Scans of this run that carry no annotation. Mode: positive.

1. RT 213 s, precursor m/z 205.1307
84.019;0.066,115.866;0.092,125.988;0.155,132.990;0.098,146.993;0.089,171.125;0.144,178.120;0.333,181.015;0.063,189.006;0.126,196.129;0.106,205.131;1.000

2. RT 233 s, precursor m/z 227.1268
110.070;0.424,121.104;0.203,125.094;0.424,128.059;0.331,132.945;0.085,133.105;0.356,140.052;0.331,144.100;0.525,165.092;0.339,175.151;0.390,182.125;0.449,184.959;0.322,187.951;0.229,191.113;0.365,191.141;0.212,191.179;0.407,201.963;0.356,209.122;0.305,210.186;0.365,225.061;0.347,225.108;0.305,227.124;1.000

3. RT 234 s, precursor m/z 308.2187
94.064;0.443,114.086;0.387,120.094;0.358,125.092;0.575,129.061;0.349,135.057;0.500,136.079;1.000,174.132;0.481,189.077;0.377,192.135;0.349,193.124;0.396,196.098;0.405,205.127;0.415,220.064;0.358,220.998;0.358,239.102;0.349,241.019;0.349,247.132;0.368,247.182;0.368,251.241;0.481,253.118;0.396,290.158;0.443

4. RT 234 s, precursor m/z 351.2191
121.062;0.462,145.095;0.290,153.095;0.602,158.879;0.387,169.080;0.355,211.099;0.451,261.055;0.355,261.138;0.193,263.117;0.548,266.134;0.398,283.202;0.441,285.162;0.602,286.221;0.409,295.139;0.387,299.032;0.398,307.283;0.344,313.208;0.301,333.210;0.462,335.230;0.409,337.702;0.226,339.672;0.366,349.207;1.000

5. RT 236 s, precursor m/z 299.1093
133.089;0.055,155.180;0.059,175.119;0.064,179.108;0.056,192.058;0.059,211.057;0.120,219.017;0.055,221.231;0.058,228.986;0.050,229.095;0.082,237.043;0.064,237.212;0.060,241.043;0.058,243.056;0.056,243.177;0.054,246.894;0.065,257.249;0.114,258.261;0.064,271.075;0.081,293.299;0.053,297.236;0.092,299.109;1.000

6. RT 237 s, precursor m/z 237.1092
82.011;0.272,83.975;0.070,113.055;0.132,122.937;0.447,150.088;0.430,151.187;0.132,152.947;0.307,170.013;0.307,188.995;0.588,195.956;0.298,196.115;0.526,213.924;0.377,235.089;0.351,235.129;0.395,235.159;0.342,237.107;1.000

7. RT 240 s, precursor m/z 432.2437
150.130;0.270,153.119;0.247,167.096;0.275,177.116;0.343,190.176;0.230,197.083;0.253,218.884;0.292,226.946;0.208,233.204;0.275,240.130;0.270,252.072;0.214,294.216;0.225,331.132;0.270,387.271;0.287,417.098;0.230,429.142;0.219,429.245;0.242,429.357;0.270,429.897;0.275,430.219;0.461,430.267;0.219,432.242;1.000

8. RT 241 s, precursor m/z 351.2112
152.077;0.824,175.145;0.922,178.103;0.765,183.102;1.000,209.143;0.373,225.207;0.824,239.125;0.804,254.971;0.549,265.126;0.843,313.151;0.608,313.208;0.628,314.223;0.706,333.203;0.667,335.237;0.883,336.029;0.235,348.871;0.647,349.139;0.941,349.197;0.941,349.270;0.863

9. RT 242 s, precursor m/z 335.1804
152.028;0.766,180.079;0.600,203.091;0.683,221.104;0.783,223.139;0.633,224.160;0.600,226.170;0.800,241.000;0.683,252.916;0.567,259.123;0.750,271.112;0.750,277.136;0.617,289.057;0.417,298.805;0.200,303.076;0.500,303.173;0.417,303.301;0.700,313.211;0.834,315.205;0.800,324.222;0.567,333.174;0.683,335.184;1.000

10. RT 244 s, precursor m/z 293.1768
74.965;0.477,115.887;0.430,123.081;0.395,135.055;0.465,137.133;0.419,139.006;0.523,145.048;1.000,157.056;0.465,161.132;0.453,170.961;0.616,178.118;0.407,203.088;0.395,204.090;0.488,209.119;0.570,219.111;0.465,238.114;0.605,264.119;0.442,277.195;0.663,291.114;0.523,291.158;0.442,291.192;0.593,291.230;0.477

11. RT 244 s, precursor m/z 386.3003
160.134;0.394,162.061;0.233,166.125;0.187,199.176;1.000,227.177;0.415,228.186;0.171,235.095;0.249,273.223;0.238,284.265;0.187,297.194;0.192,299.111;0.207,324.100;0.275,329.219;0.212,342.145;0.192,353.253;0.218,356.118;0.218,367.263;0.176,371.137;0.207,381.173;0.218,383.212;0.171,384.277;0.228,386.300;0.357

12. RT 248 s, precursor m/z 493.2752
123.037;0.513,127.117;0.460,153.055;0.363,180.076;0.496,208.122;0.381,235.122;0.381,259.148;0.496,306.234;0.363,312.247;0.283,319.164;0.504,356.902;0.504,398.125;0.301,433.200;0.354,433.266;0.301,449.283;0.310,457.245;0.327,468.851;0.301,485.239;0.584,487.310;0.451,490.245;0.292,490.734;0.407,491.276;1.000

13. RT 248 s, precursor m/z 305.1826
116.855;0.168,125.092;0.241,205.218;0.129,242.172;0.151,245.150;1.000,246.028;0.091,246.159;0.435,246.747;0.099,247.867;0.091,260.216;0.039,265.197;0.155,285.101;0.228,285.276;0.125,289.168;0.086,295.166;0.190,295.960;0.022,303.104;0.190,303.151;0.259,303.183;0.125,303.232;0.039,305.180;0.155

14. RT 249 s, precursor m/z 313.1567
102.093;0.302,129.110;0.310,141.084;0.414,151.119;0.328,207.173;0.310,212.204;1.000,249.191;0.328,252.236;0.284,253.068;0.388,254.911;0.362,269.153;0.310,270.212;0.362,277.142;0.319,280.202;0.345,285.151;0.345,293.183;0.319,295.190;0.448,295.217;0.388,310.694;0.448,311.148;0.621,311.195;0.759,311.231;0.509

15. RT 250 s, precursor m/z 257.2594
109.043;0.140,113.055;0.146,133.101;0.171,135.861;0.131,139.112;0.112,143.091;0.137,155.143;0.156,159.137;0.165,163.111;0.122,168.922;0.128,208.174;0.153,212.200;0.567,212.228;0.118,213.203;0.125,232.090;0.103,237.212;0.137,239.150;0.143,247.072;0.128,250.170;0.137,255.060;0.128,255.165;0.137,257.258;1.000

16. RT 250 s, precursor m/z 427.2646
101.088;0.250,109.061;0.264,161.124;0.306,197.995;0.271,220.782;0.264,278.147;0.382,329.251;0.243,360.101;0.375,366.200;0.236,375.151;0.292,380.272;0.236,382.052;0.215,384.191;0.264,385.190;0.208,386.273;0.215,390.242;0.292,409.245;0.222,417.163;0.236,425.225;0.257,425.299;0.465,425.731;0.368,427.261;1.000

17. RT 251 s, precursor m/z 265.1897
103.970;0.735,113.074;0.844,120.990;0.656,123.037;0.640,135.055;0.640,138.987;0.610,146.106;1.000,155.111;0.890,155.935;0.328,163.010;0.594,169.015;0.781,185.027;0.562,187.153;0.625,205.155;0.703,207.930;0.141,208.079;0.359,222.183;0.750,231.139;0.578,241.091;0.656,247.078;0.813

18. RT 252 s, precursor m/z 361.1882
142.081;0.390,163.114;0.305,164.921;0.424,169.015;0.381,199.184;0.381,215.129;1.000,216.192;0.432,217.080;0.331,226.953;0.398,244.059;0.356,265.181;0.356,279.121;0.381,296.224;0.381,298.172;0.297,301.211;0.305,315.226;0.305,323.230;0.280,325.255;0.441,352.217;0.424,359.195;0.356,359.233;0.365,361.192;0.678

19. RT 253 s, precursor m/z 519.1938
147.043;0.139,219.114;0.175,227.121;0.152,233.803;0.185,241.105;0.178,245.130;0.158,253.144;0.172,267.178;0.135,361.209;0.165,365.853;0.129,403.276;0.142,453.957;0.125,458.446;0.125,459.307;0.238,475.212;0.132,475.676;0.152,477.897;0.142,486.265;0.172,503.282;0.145,505.956;0.142,517.244;0.142,519.193;1.000

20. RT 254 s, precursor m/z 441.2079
116.071;0.111,189.123;0.115,205.027;0.166,260.936;0.174,262.165;0.158,264.963;0.134,279.160;0.174,293.213;0.142,325.108;0.126,353.660;0.166,377.235;0.233,398.955;0.142,400.276;0.119,403.216;0.123,408.971;0.174,424.918;0.146,425.328;0.154,438.210;0.146,439.202;0.162,439.278;0.368,439.678;0.182,441.206;1.000

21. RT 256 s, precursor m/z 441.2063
131.065;0.098,133.101;0.127,148.119;0.146,176.100;0.122,220.915;0.119,235.138;0.117,259.177;0.141,272.027;0.111,296.984;0.135,305.148;0.087,306.178;0.103,313.010;0.114,331.165;0.100,348.704;0.108,369.081;0.100,385.303;0.087,404.240;0.146,406.263;0.106,415.133;0.160,439.198;0.111,439.269;0.089,441.207;1.000

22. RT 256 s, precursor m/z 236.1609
150.093;1.000,169.121;0.583,179.001;0.750,200.135;0.229,207.135;0.813,227.099;1.000

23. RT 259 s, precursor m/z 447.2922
111.066;0.152,136.072;0.104,186.932;0.081,200.927;0.107,249.141;0.146,261.116;0.123,262.101;0.133,279.151;0.139,307.154;0.100,349.154;0.094,365.226;0.091,366.124;0.126,379.120;0.110,383.668;0.129,387.189;0.110,387.267;0.188,404.917;0.113,428.272;0.094,441.195;0.152,444.235;0.120,445.246;0.097,447.290;1.000

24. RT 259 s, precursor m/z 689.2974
137.061;0.171,181.055;0.176,195.118;0.180,226.101;0.176,227.120;0.155,296.083;0.188,375.220;0.184,385.153;0.196,429.196;0.196,518.215;0.151,543.341;0.147,553.282;0.155,557.127;0.163,613.299;0.159,629.338;0.159,631.342;0.200,633.349;0.188,645.144;0.151,663.666;0.192,674.389;0.184,687.231;0.224,689.306;1.000

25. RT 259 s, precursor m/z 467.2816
113.099;0.918,137.061;0.902,149.097;0.819,190.047;0.541,251.118;0.655,251.907;0.557,252.824;0.770,265.216;0.442,267.135;0.459,289.158;0.819,336.098;0.787,349.090;0.902,350.240;0.705,378.152;0.524,380.121;0.508,399.735;0.655,405.169;1.000,409.213;0.590,421.221;0.574,449.304;0.623,464.238;0.655,465.715;0.770

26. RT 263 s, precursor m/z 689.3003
108.089;0.881,114.088;0.779,263.155;0.746,321.108;0.729,322.118;0.712,337.215;0.644,369.119;0.779,375.185;0.864,375.216;0.678,377.108;0.610,418.831;0.678,444.801;0.695,489.183;0.661,490.681;0.746,495.202;0.695,528.716;0.610,601.229;0.847,677.338;0.695,686.334;0.627,686.657;1.000,687.351;0.915,687.385;0.627

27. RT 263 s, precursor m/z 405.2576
111.960;0.699,125.097;0.603,135.057;0.603,141.098;0.808,199.142;0.480,200.994;0.630,219.137;0.630,227.120;0.411,229.143;0.480,245.142;0.493,267.190;0.438,275.164;0.480,319.007;0.397,348.707;0.822,367.240;0.397,369.226;0.397,370.236;0.466,384.651;0.520,387.238;0.863,402.269;0.480,403.256;1.000,405.258;0.480

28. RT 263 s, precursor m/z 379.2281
141.166;0.725,153.031;0.745,176.983;0.804,184.799;0.725,197.128;0.706,204.998;0.784,209.157;0.941,226.952;0.667,247.047;0.471,256.170;1.000,293.182;0.745,296.035;0.843,305.131;0.784,313.225;0.882,360.248;0.706,360.294;0.784,361.204;0.529,364.256;0.549,370.198;0.902,377.162;0.686,377.224;0.588,377.316;0.823

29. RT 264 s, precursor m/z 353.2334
153.849;0.169,164.114;0.078,192.953;0.051,207.107;0.139,219.102;0.115,225.073;0.101,263.272;0.020,265.304;0.044,267.145;0.122,306.105;0.044,310.245;0.108,335.248;0.135,336.178;0.189,338.272;0.115,351.180;0.351,351.213;0.385,353.231;1.000

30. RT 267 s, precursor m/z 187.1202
107.090;0.386,109.101;0.310,115.008;0.214,127.096;0.269,132.993;0.214,135.050;0.186,141.124;0.400,143.994;0.283,152.945;0.324,163.124;0.345,163.908;0.207,164.949;0.379,165.128;0.338,170.013;0.228,187.121;1.000

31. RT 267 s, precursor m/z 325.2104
158.967;0.593,168.103;0.712,214.108;0.492,228.935;0.729,249.179;0.576,262.172;0.593,263.909;0.763,265.135;0.610,265.265;0.559,267.142;0.576,280.993;0.576,282.898;0.627,285.286;0.695,303.083;0.559,303.298;0.542,306.227;0.576,306.255;1.000,307.168;0.831,307.235;0.492,309.212;0.593,323.144;0.542,323.195;0.780

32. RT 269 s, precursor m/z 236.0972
127.108;0.804,153.092;0.941,168.925;1.000,175.108;0.490,175.902;1.000,217.144;0.784,220.205;0.765

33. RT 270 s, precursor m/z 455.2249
75.886;0.088,110.072;0.105,114.096;0.136,199.136;0.098,203.062;0.081,211.087;0.076,237.077;0.109,239.017;0.095,239.127;0.362,240.126;0.098,287.108;0.076,329.089;0.076,338.261;0.079,347.226;0.088,356.823;0.095,375.163;0.093,377.313;0.117,429.175;0.093,435.282;0.093,438.927;0.079,453.218;0.121,455.225;1.000

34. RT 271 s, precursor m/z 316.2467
129.081;0.427,149.059;0.418,161.054;0.382,163.116;0.482,201.073;0.282,216.037;0.455,231.099;0.409,236.100;0.482,252.267;0.491,257.175;0.382,275.075;0.064,275.201;0.218,280.063;0.282,286.882;0.291,289.856;0.164,298.227;0.336,299.235;0.373,308.173;0.473,314.121;0.327,316.246;1.000

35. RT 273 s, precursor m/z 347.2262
134.087;0.978,139.100;0.869,191.149;0.804,220.099;0.543,257.185;1.000,279.759;0.804,280.099;0.891,284.218;0.652,292.073;0.413,318.165;0.891,325.097;0.848,331.273;0.674,345.162;0.717,345.196;0.804

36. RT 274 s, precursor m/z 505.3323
148.932;0.175,204.096;0.180,221.119;0.275,224.041;0.320,277.146;0.180,277.209;0.180,291.845;0.215,293.162;0.160,305.159;0.175,327.225;0.200,327.870;0.225,347.156;0.165,366.017;0.170,367.031;0.200,403.692;0.245,409.805;0.170,416.070;0.190,432.289;0.160,482.559;0.200,494.259;0.200,503.246;0.200,505.336;1.000

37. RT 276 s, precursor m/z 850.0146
132.042;1.000,176.092;0.883,205.075;0.784,226.149;0.922,299.934;0.902,319.050;0.745,319.934;0.804,341.089;0.765,347.986;0.902,349.053;0.804,373.199;0.745,386.273;0.883,403.268;0.922,407.159;0.863,426.832;0.941,438.164;0.863,457.304;0.804,519.267;0.941,689.314;0.941,770.985;0.843,807.998;0.824,846.428;0.843

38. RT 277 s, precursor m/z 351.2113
150.862;0.082,173.120;0.107,197.114;0.088,202.158;0.131,204.144;0.099,207.869;0.071,217.165;0.079,231.135;0.027,240.960;0.038,253.850;0.101,257.156;0.112,268.031;0.063,272.165;0.101,289.178;0.047,332.169;0.121,335.055;0.104,337.207;0.151,340.193;0.123,349.109;0.077,349.200;0.131,351.211;1.000

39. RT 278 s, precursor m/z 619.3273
185.043;0.217,203.048;0.271,205.053;0.232,254.146;0.188,282.737;0.184,300.176;0.188,345.253;0.184,378.950;0.193,401.221;0.208,435.167;0.174,457.268;0.570,458.289;0.420,525.294;0.401,547.334;0.174,561.756;0.242,563.280;0.217,563.616;0.242,580.634;0.280,585.156;0.179,607.821;0.213,615.234;0.184,619.334;1.000

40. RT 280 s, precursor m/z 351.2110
132.104;0.237,139.110;0.213,155.086;0.189,181.082;0.195,247.226;0.154,250.182;0.077,263.133;0.296,268.200;0.177,289.964;0.071,293.139;0.237,299.180;0.260,312.162;0.231,323.964;0.254,331.310;0.254,333.200;0.278,349.128;0.166,349.193;0.225,349.280;0.260,349.682;0.095,351.214;1.000

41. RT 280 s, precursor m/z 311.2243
147.087;0.270,155.103;0.252,177.166;0.132,195.138;0.296,243.165;0.239,248.232;0.522,250.135;0.201,251.181;0.270,259.084;0.182,269.114;0.226,272.264;0.258,277.208;0.164,278.242;0.988,285.703;0.302,291.196;0.157,293.177;0.302,293.209;0.252,296.266;0.258,297.245;0.308,309.125;0.270,309.156;0.138,309.206;1.000

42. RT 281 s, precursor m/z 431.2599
115.042;0.770,121.038;0.541,127.148;0.754,132.088;0.606,160.900;0.573,185.116;0.819,201.017;0.869,207.067;0.541,230.123;0.541,241.148;1.000,258.047;0.951,303.187;0.819,324.125;0.754,327.362;0.639,362.234;0.672,362.943;0.639,365.206;0.656,377.154;0.967,383.119;0.770,407.223;0.656,429.130;0.672,429.269;0.557

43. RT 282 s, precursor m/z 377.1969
153.847;0.667,161.066;1.000,174.874;0.797,195.115;0.536,208.133;0.695,262.201;0.623,265.145;0.710,276.192;0.579,285.175;0.565,293.162;0.637,305.159;0.681,309.096;0.695,321.233;0.507,329.136;0.681,333.221;0.507,334.148;0.695,335.923;0.637,341.203;0.493,343.188;0.695,344.709;0.507,357.210;0.579,375.205;0.681

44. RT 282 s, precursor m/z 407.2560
120.841;0.219,121.045;0.230,135.117;0.322,151.104;0.265,170.047;0.255,172.116;0.184,205.195;0.219,207.098;0.250,289.131;0.209,293.174;0.189,319.217;0.224,329.887;0.224,333.163;0.189,334.782;0.179,335.281;0.316,352.217;0.235,393.208;0.184,398.268;0.240,405.197;0.418,405.241;0.265,405.305;0.214,407.251;1.000

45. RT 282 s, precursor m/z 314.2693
119.075;0.434,121.086;0.565,129.065;0.424,147.079;0.495,169.132;0.495,169.165;0.374,197.097;0.404,207.133;0.565,208.059;0.485,229.164;0.434,264.073;0.586,265.064;0.465,265.116;0.424,265.771;0.404,269.218;0.424,278.241;1.000,279.231;0.434,279.257;0.455,291.216;0.434,296.258;0.889,296.285;0.545,297.269;0.455

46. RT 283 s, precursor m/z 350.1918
123.038;0.560,128.115;1.000,207.098;0.413,227.102;0.453,235.110;0.586,250.157;0.507,279.204;0.520,289.175;0.467,293.171;0.787,304.377;0.427,308.135;0.413,309.135;0.533,312.159;0.413,313.253;0.427,317.158;0.440,320.908;0.493,331.230;0.547,334.167;0.387,344.195;0.760,347.185;0.480,347.222;0.520,348.217;0.547

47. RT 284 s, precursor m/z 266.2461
113.076;0.309,135.055;0.241,139.112;0.271,167.132;0.265,208.205;0.210,219.173;0.271,225.144;0.488,238.925;0.346,249.192;0.253,264.134;0.506,264.171;0.068,264.193;0.247,264.235;0.179,266.245;1.000

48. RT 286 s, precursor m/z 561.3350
154.089;0.405,163.071;0.290,213.096;0.389,237.114;0.427,238.071;0.374,250.176;0.290,276.921;0.481,287.158;0.344,311.179;0.298,321.208;0.336,322.208;0.336,417.228;0.313,445.247;0.290,448.276;0.290,471.173;0.298,501.302;0.435,506.292;0.298,547.455;0.344,558.274;0.298,559.318;0.366,559.715;0.305,561.331;1.000

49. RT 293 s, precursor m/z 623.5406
127.043;0.105,136.070;0.135,175.206;0.111,201.079;0.105,207.153;0.117,243.153;0.120,263.211;0.114,271.004;0.120,308.240;0.160,323.266;1.000,324.270;0.422,324.323;0.154,351.202;0.114,362.932;0.130,375.213;0.175,416.278;0.123,510.165;0.142,513.848;0.117,543.268;0.120,591.528;0.120,598.257;0.126,621.445;0.151

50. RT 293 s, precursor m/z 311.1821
105.054;0.390,127.074;0.339,141.131;0.390,152.950;0.390,157.001;0.347,223.077;0.466,225.124;0.390,245.077;0.373,245.118;0.322,254.238;0.373,269.114;0.398,274.162;0.424,275.203;0.373,277.149;0.381,277.216;0.381,281.160;0.458,283.139;0.365,291.181;0.449,293.930;0.381,309.143;0.407,309.205;1.000,311.185;0.831

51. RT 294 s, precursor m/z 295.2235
105.069;0.242,111.083;0.205,123.039;0.416,166.089;0.232,172.007;0.242,183.102;0.179,186.022;0.274,212.040;0.200,215.143;0.147,226.955;0.221,234.123;0.189,239.233;0.205,255.191;0.321,255.235;0.189,257.249;0.174,259.209;0.205,277.223;0.242,281.180;0.153,293.097;0.189,293.172;1.000,293.237;0.158,295.221;0.174

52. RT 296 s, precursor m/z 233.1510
126.046;0.113,135.050;0.123,135.080;0.110,177.124;0.154,189.170;0.116,190.962;0.126,193.083;0.120,231.087;0.123,231.139;0.116,233.154;1.000

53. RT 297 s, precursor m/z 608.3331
171.133;0.148,283.176;0.237,304.190;0.153,326.160;0.153,365.283;0.178,399.206;0.148,467.215;0.148,485.669;0.212,494.853;0.157,526.262;0.157,531.796;0.148,542.289;0.237,552.983;0.169,564.310;0.191,564.816;0.216,565.209;0.157,567.340;0.208,572.786;0.216,604.274;0.148,606.159;0.136,606.316;0.153,608.335;1.000

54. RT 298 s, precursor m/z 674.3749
205.757;0.166,264.196;0.143,277.099;0.251,309.244;0.174,331.165;0.166,343.225;0.135,459.277;0.174,461.194;0.139,518.302;0.154,579.316;0.201,589.342;0.174,609.338;0.158,619.357;0.143,627.312;0.197,627.811;0.212,657.339;0.151,671.269;0.247,671.308;0.243,671.885;0.212,672.300;0.189,672.856;0.158,674.372;1.000

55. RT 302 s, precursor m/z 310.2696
80.087;0.077,117.064;0.094,123.862;0.087,166.995;0.059,202.074;0.058,249.189;0.150,249.811;0.065,251.194;0.084,253.100;0.098,256.177;0.079,263.204;0.051,264.928;0.070,269.179;0.066,271.824;0.105,275.244;0.051,286.346;0.101,294.189;0.079,298.888;0.070,302.332;0.061,308.198;0.054,308.271;0.077,310.271;1.000

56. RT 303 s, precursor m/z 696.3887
128.952;0.120,133.082;0.128,171.144;0.131,221.131;0.112,251.169;0.120,265.168;0.144,265.894;0.172,266.050;0.109,285.138;0.106,305.180;0.188,430.913;0.114,506.194;0.123,559.168;0.139,581.330;0.183,630.368;0.114,630.437;0.112,642.937;0.142,653.354;0.117,685.433;0.125,693.911;0.166,694.884;0.136,696.389;1.000

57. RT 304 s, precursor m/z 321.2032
95.069;0.258,99.101;0.240,109.097;0.305,121.880;0.293,157.085;0.228,203.111;0.425,204.107;0.240,240.932;0.204,253.141;0.251,262.227;0.180,262.917;0.216,264.035;0.210,265.103;0.180,265.726;0.198,283.135;0.216,296.810;0.198,305.162;0.245,312.873;0.353,319.146;0.479,319.188;0.623,319.246;0.245,321.204;1.000

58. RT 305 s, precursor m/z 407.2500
105.071;0.098,105.954;0.103,121.040;0.243,130.046;0.091,235.202;0.096,257.309;0.112,279.187;0.087,281.166;0.087,294.247;0.087,297.104;0.116,297.168;0.091,311.235;0.094,337.204;0.100,341.943;0.091,359.112;0.103,388.227;0.145,389.134;0.091,389.234;0.085,393.275;0.085,405.197;0.123,405.255;0.091,407.253;1.000

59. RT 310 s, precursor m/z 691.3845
226.041;0.117,238.086;0.092,254.126;0.124,299.194;0.102,303.156;0.112,333.196;0.099,348.984;0.127,365.199;0.099,366.261;0.104,373.195;0.092,389.157;0.114,427.202;0.112,433.320;0.109,447.332;0.092,525.229;0.117,529.759;0.104,613.383;0.092,621.528;0.119,621.677;0.102,649.209;0.102,652.337;0.104,691.386;1.000

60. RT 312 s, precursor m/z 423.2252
146.863;0.043,171.151;0.042,218.920;0.051,229.134;0.059,237.276;0.037,250.182;0.035,288.915;0.060,292.723;0.045,295.710;0.036,386.230;0.052,396.407;0.039,400.296;0.047,403.259;0.037,405.221;0.038,407.294;0.038,408.304;0.046,419.491;0.042,421.179;0.038,421.212;0.044,421.263;0.217,421.422;0.041,423.225;1.000

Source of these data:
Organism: Homo sapiens
MS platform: maXis
Preparation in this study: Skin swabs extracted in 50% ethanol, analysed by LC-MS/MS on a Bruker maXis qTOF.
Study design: Skin swab samples were collected from 17 facial spots of one volunteer every day for 10 days to map the skin surface chemistry over time. Beauty products used by the subject were also analysed to relate skin molecules to product exposure.
Material: facial skin swab
Time: day 10
Project: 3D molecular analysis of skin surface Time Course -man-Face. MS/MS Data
